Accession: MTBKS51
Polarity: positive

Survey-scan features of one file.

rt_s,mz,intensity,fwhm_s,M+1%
42,146.166,1.9e2,5,11
43,128.020,1.7e2,5,-
43,110.003,7.4e2,4,-
43,223.990,3.7e2,4,-
43,111.011,2.9e2,4,-
43,200.972,2.8e2,4,-
43,112.007,2.5e2,4,-
43,182.963,2.2e2,4,-
43,198.941,1.6e2,4,-
43,114.989,1.5e2,4,-
43,151.036,1.5e2,5,-
43,224.992,1.3e2,3,-
45,131.129,2.4e2,6,-
45,114.103,2.3e2,3,-
46,320.866,7.5e2,2,-
46,542.731,1.2e3,4,-
46,458.768,9.3e2,3,-
46,544.729,6.3e2,4,-
46,546.728,1.7e2,2,-
46,628.690,1.4e2,2,-
47,460.768,4.3e2,3,-
47,884.538,4.2e2,2,-
47,290.846,2.8e3,4,-
47,206.881,1.7e3,3,-
47,292.847,1.0e3,4,-
47,632.653,9.0e2,3,-
47,716.615,7.8e2,3,-
47,718.613,6.4e2,2,-
47,800.576,5.9e2,2,-
47,634.651,5.8e2,3,-
47,464.726,5.7e2,3,-
47,548.692,5.5e2,2,-
47,806.545,4.4e2,2,-
47,890.508,2.9e2,3,-
47,466.726,2.9e2,2,-
47,974.466,2.7e2,2,-
47,1052.465,2.4e2,3,-
47,720.612,2.3e2,2,-
47,892.508,2.3e2,3,-
47,794.616,2.1e2,4,-
47,804.570,2.1e2,3,-
47,626.688,2.0e2,4,-
47,1222.384,2.0e2,3,-
47,298.803,1.8e2,3,-
47,374.808,1.7e2,3,-
47,810.537,1.5e2,2,-
47,291.855,1.4e2,3,-
47,294.846,1.3e2,3,-
48,122.923,1.1e3,4,-
48,208.886,6.0e2,4,-
48,124.924,2.1e2,4,-
48,418.732,2.8e2,3,-
48,708.589,2.3e2,2,-
48,954.494,1.2e2,3,-
49,251.030,1.5e3,2,-
49,181.962,8.0e2,2,-
49,112.896,4.7e2,2,-
49,532.704,4.0e2,2,-
49,534.701,3.2e2,3,-
49,418.955,3.0e2,2,-
49,114.894,2.6e2,2,-
49,222.988,1.2e3,2,-
49,208.974,6.8e2,3,-
49,213.074,5.5e2,3,-
50,139.916,2.8e2,2,-
51,147.076,3.3e2,3,-
51,258.112,2.0e2,4,-
51,174.896,1.7e2,6,-
51,104.101,6.7e2,4,-
52,148.060,3.4e2,3,-
52,219.027,1.7e2,5,-
53,455.114,4.6e2,2,-
54,353.082,2.3e2,3,-
55,517.008,2.6e2,2,-
55,458.186,6.3e2,2,-
55,117.073,2.3e2,3,-
55,427.095,2.0e2,3,-
56,382.081,7.2e2,3,-
56,723.199,6.3e2,2,-
56,383.080,5.6e2,3,-
56,543.131,5.1e2,3,31
56,783.218,4.4e2,2,24
56,325.112,4.0e2,3,-
56,279.048,2.7e2,2,-
56,490.179,2.4e2,2,-
56,441.102,1.9e2,2,-
56,448.166,1.6e2,3,-
56,145.050,1.5e2,2,-
56,244.092,4.3e2,3,-
56,664.121,4.0e2,2,-
56,261.036,2.6e2,3,-
56,127.040,2.3e2,3,-
56,256.082,1.8e2,2,-
56,482.107,1.7e2,2,-
56,124.040,1.7e2,2,-
56,337.090,1.6e2,3,27
56,837.138,1.5e2,3,-
56,343.127,1.3e2,3,-
57,263.014,6.6e2,8,-
57,348.054,2.2e2,8,-
